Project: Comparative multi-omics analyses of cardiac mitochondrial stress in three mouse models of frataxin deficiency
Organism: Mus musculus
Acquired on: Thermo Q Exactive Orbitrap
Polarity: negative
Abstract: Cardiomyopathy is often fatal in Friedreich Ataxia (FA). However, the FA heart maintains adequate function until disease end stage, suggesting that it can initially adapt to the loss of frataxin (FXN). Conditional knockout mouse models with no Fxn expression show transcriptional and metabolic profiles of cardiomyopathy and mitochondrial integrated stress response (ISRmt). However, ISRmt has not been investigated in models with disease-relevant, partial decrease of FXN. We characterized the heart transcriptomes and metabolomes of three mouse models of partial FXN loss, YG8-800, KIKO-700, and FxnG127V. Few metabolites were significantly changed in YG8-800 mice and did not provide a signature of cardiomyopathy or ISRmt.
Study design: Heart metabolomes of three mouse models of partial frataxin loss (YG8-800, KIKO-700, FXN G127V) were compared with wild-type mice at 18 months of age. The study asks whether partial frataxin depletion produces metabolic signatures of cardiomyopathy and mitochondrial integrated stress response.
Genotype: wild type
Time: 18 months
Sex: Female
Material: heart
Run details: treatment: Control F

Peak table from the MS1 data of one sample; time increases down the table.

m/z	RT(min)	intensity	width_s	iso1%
198.008	11.90	2.5e4	5	-
111.045	11.90	2.3e4	49	-
116.929	11.92	1.2e5	17	-
78.959	11.92	1.1e5	8	-
357.104	11.92	6.6e4	11	-
182.046	11.92	5.9e4	82	-
418.069	11.92	4.1e4	10	-
540.053	11.92	3.4e4	14	-
151.999	11.92	2.8e4	64	-
248.984	11.94	1.4e5	8	-
554.113	11.94	1.1e5	6	-
478.090	11.94	9.5e4	14	-
486.043	11.94	6.2e4	17	-
270.102	11.94	5.2e4	61	-
372.070	11.94	4.7e4	6	-
318.059	11.94	4.4e4	6	-
558.997	11.94	4.2e4	12	-
212.962	11.94	4.0e4	6	-
296.021	11.94	3.9e4	17	-
348.909	11.94	3.7e4	6	-
98.967	11.94	3.7e4	61	-
419.062	11.94	3.6e4	9	-
228.965	11.94	3.3e4	5	-
175.051	11.94	2.2e4	16	-
300.049	11.96	1.2e5	22	-
136.999	11.96	1.1e5	160	-
351.070	11.96	9.6e4	7	-
468.032	11.96	6.8e4	15	-
174.992	11.96	6.2e4	60	-
116.983	11.96	4.8e4	42	-
261.001	11.96	4.8e4	17	-
158.127	11.96	2.9e4	65	-
376.065	11.96	2.7e4	5	-
179.014	11.98	1.5e5	88	-
366.966	11.98	8.5e4	12	-
384.977	11.98	5.7e4	12	-
506.021	11.98	5.2e4	14	-
281.045	11.98	4.7e4	11	-
260.089	11.98	4.6e4	14	-
731.011	11.98	2.9e4	9	-
678.035	11.98	2.9e4	10	-
168.067	11.98	2.8e4	56	-
130.060	11.98	2.1e4	10	-
552.981	11.98	1.9e4	7	-
205.025	11.98	1.8e4	11	-
271.931	12.00	1.2e5	16	24
343.037	12.00	9.1e4	11	-
71.014	12.00	8.2e4	40	-
390.044	12.00	6.2e4	15	-
170.995	12.00	6.1e4	12	-
472.063	12.00	6.1e4	11	-
328.995	12.00	4.6e4	17	-
256.236	12.00	3.3e4	67	-
234.098	12.00	2.9e4	93	-
193.062	12.00	2.4e4	9	-
185.057	12.00	2.4e4	24	-
89.046	12.00	1.9e4	57	-
347.038	12.02	1.6e5	11	-
258.038	12.02	1.2e5	14	-
171.065	12.02	1.2e5	6	-
343.042	12.02	1.1e5	12	-
268.937	12.02	6.1e4	16	-
202.987	12.02	4.8e4	62	-
157.014	12.02	4.7e4	16	-
475.062	12.02	4.3e4	9	-
170.950	12.02	4.2e4	9	-
382.047	12.02	4.2e4	10	-
303.048	12.02	4.0e4	9	-
234.002	12.02	3.9e4	16	-
430.052	12.02	3.6e4	10	-
159.103	12.02	3.6e4	63	-
217.119	12.02	3.6e4	9	-
343.185	12.02	3.2e4	7	-
268.974	12.02	2.6e4	10	-
110.008	12.04	9.6e4	215	-
281.031	12.04	4.4e4	12	-
194.046	12.04	2.9e4	154	-
282.989	12.04	2.8e4	7	-
272.930	12.04	2.7e4	14	-
144.992	12.04	2.5e4	49	-
125.044	12.04	2.3e4	32	-
171.314	12.04	2.3e4	7	-
881.039	12.04	2.0e4	5	-
163.051	12.04	2.0e4	25	-
268.983	12.06	8.5e4	19	-
538.978	12.06	8.4e4	10	-
211.001	12.06	4.8e4	16	-
222.015	12.06	4.3e4	22	-
85.757	12.06	4.3e4	11	-
656.053	12.06	4.1e4	7	-
121.041	12.06	3.3e4	34	-
238.994	12.06	3.1e4	10	-
351.006	12.06	2.8e4	9	-
538.019	12.06	2.8e4	11	-
326.988	12.06	2.7e4	7	-
284.268	12.06	2.6e4	25	-
165.056	12.06	2.5e4	6	-
423.007	12.06	2.3e4	7	-
162.077	12.06	2.3e4	19	-
118.005	12.06	2.0e4	12	-
709.030	12.09	1.0e5	12	-
179.045	12.09	6.2e4	425	-
573.039	12.09	5.4e4	10	-
334.008	12.09	5.3e4	19	-
250.973	12.09	5.0e4	19	-
169.062	12.09	4.4e4	125	-
828.065	12.09	4.0e4	9	-
379.028	12.09	3.8e4	16	-
169.051	12.09	3.7e4	58	-
310.994	12.09	3.1e4	11	-
250.145	12.09	3.1e4	73	-
170.701	12.09	2.9e4	9	-
191.035	12.09	2.8e4	6	-
172.098	12.09	2.8e4	50	-
850.046	12.09	2.5e4	7	-
104.043	12.09	2.4e4	45	-
153.067	12.09	2.2e4	25	-
195.041	12.09	2.2e4	41	-
131.054	12.09	2.1e4	24	-
108.996	12.09	2.1e4	46	-
143.054	12.09	2.0e4	11	-
135.056	12.09	1.8e4	22	-
415.041	12.11	1.4e5	22	-
182.013	12.11	8.4e4	16	-
266.089	12.11	5.2e4	54	-
730.077	12.11	4.3e4	10	-
595.021	12.11	3.8e4	10	-
122.976	12.11	2.8e4	29	-
174.049	12.11	2.5e4	6	-
154.993	12.11	2.3e4	41	-
171.067	12.13	9.9e4	6	-
620.126	12.13	6.0e4	10	-
149.988	12.13	2.8e4	47	-
171.030	12.13	2.8e4	72	-
752.059	12.13	2.7e4	6	-
160.061	12.13	2.5e4	23	-
199.097	12.13	2.0e4	20	-
128.030	12.15	4.8e4	23	-
327.114	12.15	3.2e4	56	-
118.030	12.15	2.0e4	20	-
87.020	12.17	9.2e4	555	-
171.041	12.17	5.1e4	20	-
121.041	12.17	3.2e4	19	-
348.059	12.17	3.0e4	10	-
139.999	12.17	2.9e4	30	-
181.051	12.17	2.4e4	63	-
144.038	12.17	2.1e4	19	-
89.028	12.17	1.6e4	12	-
554.055	12.19	8.1e4	6	-
576.038	12.19	4.0e4	5	-
264.018	12.19	2.6e4	14	-
169.026	12.19	2.3e4	9	-
404.024	12.21	4.6e4	8	-
593.078	12.21	3.5e4	6	-
427.088	12.21	3.0e4	8	-
351.048	12.21	3.0e4	5	-
313.044	12.21	2.1e4	9	-
495.101	12.23	4.8e4	13	-
332.075	12.23	4.5e4	13	-
201.051	12.23	2.9e4	16	-
243.044	12.23	1.8e4	11	-
116.972	12.23	1.6e4	14	-
366.068	12.25	5.0e4	11	-
534.064	12.25	4.5e4	9	-
150.042	12.25	4.1e4	88	-
211.026	12.25	3.0e4	9	-
273.038	12.25	2.7e4	9	-
337.056	12.25	2.2e4	11	-
148.023	12.25	2.0e4	18	-
303.033	12.27	1.6e5	15	-
637.058	12.27	1.5e5	10	17
421.064	12.27	1.1e5	9	-
120.981	12.27	7.3e4	13	-
598.036	12.27	6.8e4	11	-
422.954	12.27	3.0e4	10	-
352.082	12.27	2.3e4	9	-
470.037	12.27	2.3e4	13	-
682.104	12.27	2.3e4	10	-
620.018	12.27	2.2e4	9	-
307.997	12.27	2.1e4	9	-
248.041	12.27	1.8e4	10	-
191.046	12.27	1.7e4	8	-
199.134	12.27	1.7e4	18	-
232.010	12.29	1.2e5	13	-
515.055	12.29	8.3e4	11	-
508.012	12.29	5.6e4	15	-
750.057	12.29	3.0e4	6	-
177.048	12.29	2.9e4	11	-
411.048	12.29	2.1e4	8	-
165.040	12.32	1.1e5	19	-
387.117	12.32	9.4e4	15	-
454.064	12.32	4.6e4	10	-
533.066	12.32	4.2e4	13	-
567.063	12.32	3.9e4	9	-
83.014	12.32	3.3e4	20	-
202.026	12.32	3.2e4	51	-
277.057	12.32	3.0e4	11	-
177.034	12.32	2.6e4	8	-
192.991	12.32	2.4e4	20	-
523.990	12.32	2.3e4	10	-
